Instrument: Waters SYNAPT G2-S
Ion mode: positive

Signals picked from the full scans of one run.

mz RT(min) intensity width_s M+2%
503.282 16.87 2.0e3 3 -
531.322 16.87 1.5e3 4 -
324.708 16.87 1.4e3 7 -
410.264 16.88 1.8e3 45 -
365.233 16.90 1.6e3 8 -
503.279 16.90 2.0e3 19 -
309.210 16.91 3.0e3 65 -
477.262 16.91 2.5e3 92 -
493.282 16.91 1.8e3 2 -
291.170 17.02 1.7e3 21 -
271.211 17.02 1.6e3 21 -
473.264 17.07 1.8e3 7 -
733.952 17.08 1.5e3 16 -
191.639 17.11 2.7e3 84 -
365.228 17.11 2.2e3 18 -
964.587 17.11 1.4e3 16 -
421.236 17.12 2.0e3 74 -
733.450 17.16 2.2e3 16 -
534.253 17.19 5.4e3 10 -
667.411 17.19 4.8e3 12 -
689.425 17.19 4.3e3 16 -
711.437 17.19 3.7e3 14 -
645.400 17.22 3.5e3 8 -
964.579 17.22 2.6e3 8 19
623.384 17.22 2.4e3 14 -
601.373 17.22 1.9e3 14 -
1008.607 17.22 1.8e3 10 -
579.361 17.22 1.6e3 8 -
535.333 17.22 1.6e3 8 -
557.345 17.22 1.5e3 13 -
1052.635 17.22 1.5e3 10 -
810.374 17.26 1.8e4 8 10
876.530 17.26 3.0e3 10 -
788.478 17.26 2.9e3 10 -
920.557 17.26 2.9e3 10 -
832.503 17.26 2.8e3 10 -
744.450 17.26 2.3e3 8 -
700.425 17.26 1.9e3 8 -
199.148 17.34 1.8e3 26 -
221.175 17.34 1.6e3 65 -
365.223 17.34 1.4e3 17 -
365.730 17.34 1.4e3 13 -
301.677 17.35 3.0e3 108 -
337.213 17.42 1.6e3 21 -
402.733 17.45 2.2e3 71 -
271.212 17.45 1.8e3 13 -
343.231 17.51 1.6e3 7 -
245.144 17.51 3.2e3 104 -
262.196 17.51 1.4e3 11 -
713.064 17.51 1.4e3 12 -
239.143 17.53 1.4e3 17 -
342.721 17.53 5.0e3 108 -
311.189 17.53 2.0e3 46 -
331.715 17.53 4.3e3 108 -
176.127 17.53 4.0e3 108 -
365.233 17.53 2.4e3 5 -
281.051 17.53 1.8e3 18 -
433.236 17.53 1.4e3 12 -
239.691 17.58 1.3e4 85 -
198.647 17.58 4.8e3 108 -
343.224 17.58 3.6e3 94 -
274.681 17.58 3.3e3 32 -
364.734 17.58 2.1e3 63 -
368.222 17.58 1.9e3 6 -
279.171 17.58 1.8e3 38 -
387.194 17.58 1.4e3 36 -
175.626 17.58 1.8e4 108 -
205.162 17.58 1.4e4 108 -
331.213 17.58 9.7e3 108 -
244.643 17.58 8.2e3 110 -
308.708 17.58 6.3e3 108 -
270.709 17.58 4.1e3 36 -
228.183 17.58 4.1e3 108 -
238.643 17.58 2.6e3 59 -
241.173 17.58 2.3e3 108 -
489.262 17.58 1.7e3 12 -
255.188 17.58 1.7e3 38 -
350.243 17.58 1.6e3 108 -
444.252 17.58 1.5e3 13 -
345.718 17.59 1.7e3 5 -
223.064 17.59 1.6e3 34 -
240.192 17.71 4.9e3 65 -
210.155 17.74 4.5e3 65 -
332.213 17.74 1.4e3 21 -
365.233 17.75 2.4e3 2 -
503.284 17.77 1.6e3 8 -
620.289 17.79 4.0e3 8 -
896.410 17.86 1.2e4 7 13
343.231 17.91 1.4e3 5 -
371.327 17.92 1.5e3 4 -
268.263 17.92 1.8e3 5 -
309.209 18.01 1.6e3 1 -
403.234 18.10 1.4e3 8 -
279.171 18.13 1.9e3 49 -
410.264 18.19 1.7e3 13 -
446.268 18.19 1.0e4 226 -
274.180 18.19 9.1e3 73 -
244.643 18.19 8.3e3 73 -
228.183 18.19 4.7e3 149 -
311.189 18.19 2.4e3 26 -
